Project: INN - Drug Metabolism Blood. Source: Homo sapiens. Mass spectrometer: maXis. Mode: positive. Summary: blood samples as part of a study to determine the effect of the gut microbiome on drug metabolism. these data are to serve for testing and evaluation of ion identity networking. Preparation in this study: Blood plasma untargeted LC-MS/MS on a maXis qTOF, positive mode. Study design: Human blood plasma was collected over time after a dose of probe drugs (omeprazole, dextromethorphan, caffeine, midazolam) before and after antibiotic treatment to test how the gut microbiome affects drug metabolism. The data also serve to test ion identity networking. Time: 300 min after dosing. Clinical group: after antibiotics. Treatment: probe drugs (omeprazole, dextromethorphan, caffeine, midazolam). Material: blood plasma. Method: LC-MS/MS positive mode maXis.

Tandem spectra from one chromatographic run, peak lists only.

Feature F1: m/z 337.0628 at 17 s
MZ  I(rel)
337.0631  100
293.0730  2
280.0579  2
279.0564  10
247.0654  4
233.0500  2
221.0911  2
217.0542  3
205.0294  2
204.0243  11
203.0779  6
160.0351  3
138.0545  2
132.0032  3

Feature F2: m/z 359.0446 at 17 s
MZ  I(rel)
359.0437  100
315.0554  4
313.0341  4
301.0392  6
271.9714  2
271.0605  3
269.0514  26
257.0477  2
255.0388  5
228.0330  2
204.0291  6
199.9885  5
175.0450  3
146.0179  3

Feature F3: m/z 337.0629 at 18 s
MZ  I(rel)
337.0639  100
279.0585  10
265.0609  1
247.0672  2
233.0509  3
221.0874  1
217.0514  1
204.0253  12
203.0779  6
175.0453  1
160.0361  1
146.0217  2
138.0544  4
132.0031  4

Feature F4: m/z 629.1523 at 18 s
MZ  I(rel)
629.1485  5
338.0667  11
337.0630  100
315.0802  13
279.0588  2
204.0244  2

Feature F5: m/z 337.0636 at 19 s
MZ  I(rel)
337.0635  100
293.0815  1
291.0606  3
279.0597  4
247.0771  4
235.0599  2
234.0540  1
217.0563  2
204.0883  1
204.0247  12
203.0751  3
175.0457  3
164.0280  1
112.0867  1

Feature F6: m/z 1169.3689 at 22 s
MZ  I(rel)
586.1913  4
585.1879  19
295.1034  2
294.1015  13
293.0994  100
160.0614  3

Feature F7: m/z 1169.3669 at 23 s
MZ  I(rel)
877.2720  3
586.1932  4
585.1893  16
294.1017  10
293.0992  100
160.0610  3

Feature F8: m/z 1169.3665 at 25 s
MZ  I(rel)
877.2825  4
586.1926  4
585.1876  17
294.1026  10
293.0993  100
160.0606  3

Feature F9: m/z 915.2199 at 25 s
MZ  I(rel)
625.1417  11
624.1389  26
623.1360  100
623.0084  3
349.0548  5
337.0612  5
333.0498  5
332.0541  8
331.0495  88
315.0792  4
293.1005  9
287.0569  8
243.0671  4
225.0573  3

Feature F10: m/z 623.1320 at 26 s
MZ  I(rel)
623.1321  42
558.0206  7
540.0055  37
477.9860  12
475.9915  5
455.9837  8
413.9734  6
393.9695  12
349.0580  10
332.0512  10
331.0475  100
305.0642  11
287.0557  28
225.0549  4

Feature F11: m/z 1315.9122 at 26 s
MZ  I(rel)
1169.3649  4
878.2828  2
877.2740  7
586.1944  5
585.1871  26
315.0794  2
295.1049  3
294.1015  13
293.0991  100
160.0620  2

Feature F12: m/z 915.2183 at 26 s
MZ  I(rel)
626.1379  3
625.1463  5
624.1393  28
623.1364  100
349.0567  4
337.0598  9
333.0546  4
332.0508  9
331.0485  83
315.0783  5
293.1054  2
287.0535  7
269.0470  5
225.0524  2

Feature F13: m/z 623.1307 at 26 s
MZ  I(rel)
623.1357  67
558.0168  14
541.0079  10
540.0053  27
477.9879  8
455.9846  12
349.0546  24
332.0500  17
331.9561  8
331.0468  100
287.0544  13
243.0659  7
227.9277  7
225.0566  9

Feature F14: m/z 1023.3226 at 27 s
MZ  I(rel)
586.1929  3
585.1889  10
295.1056  3
294.1033  12
293.0995  100
160.0615  6

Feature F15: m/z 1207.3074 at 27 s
MZ  I(rel)
953.1613  3
916.2181  8
915.2279  13
629.1528  13
627.1329  4
625.1392  5
624.1382  27
623.1337  100
337.0634  10
331.0496  35
316.0874  5
315.0804  10
293.1021  20
287.0569  6

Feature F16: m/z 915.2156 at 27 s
MZ  I(rel)
627.1361  3
625.1435  6
624.1390  21
623.1351  100
349.0558  7
337.0595  3
332.0521  8
331.0500  56
315.0798  3
293.0987  5
287.0551  10
225.0515  3

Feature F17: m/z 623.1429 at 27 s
MZ  I(rel)
558.0115  6
540.0053  25
477.9880  14
455.9948  5
393.9698  6
351.9597  8
349.0548  10
332.0491  9
331.0469  100
305.0652  10
290.9292  6
287.0608  11
269.0464  5
225.0567  4

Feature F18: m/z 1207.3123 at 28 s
MZ  I(rel)
916.2151  6
915.2509  10
915.2087  7
661.0832  5
629.1526  12
625.1358  8
624.1412  28
623.1342  100
337.0582  11
332.0463  7
331.0502  41
315.0795  12
294.1035  4
293.0975  21

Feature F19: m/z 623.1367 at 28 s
MZ  I(rel)
623.1351  71
558.0211  11
540.0077  29
477.9861  9
475.9945  8
393.9768  10
349.0577  18
332.0473  15
331.9533  11
331.0462  100
305.0686  15
287.0566  14
243.0688  8
225.0535  6

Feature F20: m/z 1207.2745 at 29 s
MZ  I(rel)
953.1726  5
915.2285  18
661.0733  4
629.1575  13
625.1387  7
624.1327  20
623.1343  100
337.0621  5
333.0511  4
332.0451  7
331.0473  33
315.0817  17
293.1001  25
287.0590  7

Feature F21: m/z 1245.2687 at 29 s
MZ  I(rel)
959.2329  11
953.1617  20
952.1787  23
877.2717  9
733.3679  9
663.0856  25
662.0876  32
661.0884  100
660.0735  19
639.5143  11
375.0032  15
316.0843  13
315.0794  45
293.0995  71

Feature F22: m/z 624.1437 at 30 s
MZ  I(rel)
624.1442  3
622.0282  100
540.0057  3
349.0570  3
331.0466  13
287.0555  3

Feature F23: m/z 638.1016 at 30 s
MZ  I(rel)
389.9708  5
351.0163  4
349.0139  8
348.0223  4
346.0168  5
295.1086  18
294.0996  19
293.0985  100
293.0494  4
248.1006  7
247.0908  8
160.0632  12
134.0467  5
132.0663  12

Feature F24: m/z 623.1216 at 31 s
MZ  I(rel)
558.0147  9
540.0035  32
477.9898  10
455.9877  7
393.9722  11
351.9605  5
349.0561  12
333.0510  5
332.0530  10
331.0464  100
305.0663  10
287.0597  15
228.9109  7
225.0577  8

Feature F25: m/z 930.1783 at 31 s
MZ  I(rel)
930.1896  6
645.1309  7
641.1142  5
639.1100  16
638.1078  23
351.0065  5
350.0138  6
315.0778  12
294.1090  11
293.0985  100
284.0189  4
250.1156  4
160.0588  12
133.0739  7

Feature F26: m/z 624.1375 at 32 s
MZ  I(rel)
622.0287  100
540.0081  4
349.0556  3
331.0458  14
287.0551  3

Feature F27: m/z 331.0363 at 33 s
MZ  I(rel)
305.0650  100
288.0614  15
287.0593  92
261.0773  15
244.0697  9
243.0636  21
225.0520  15
214.0385  9
207.0468  8
182.0157  9
152.9761  9
152.0405  10
128.0396  11
114.0664  9

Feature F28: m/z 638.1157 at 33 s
MZ  I(rel)
563.9834  5
539.9985  5
351.0034  8
350.0181  5
349.0177  11
346.0234  5
344.1316  5
305.0313  8
295.1115  7
294.0999  20
293.1010  100
161.0632  12
160.0607  47
132.0683  10

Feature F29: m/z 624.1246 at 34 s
MZ  I(rel)
622.0292  100
540.0044  3
331.0461  14

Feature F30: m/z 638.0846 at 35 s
MZ  I(rel)
350.0213  8
349.0242  21
344.0088  5
294.1076  13
293.1013  100
293.0379  9
278.1436  7
160.0612  50
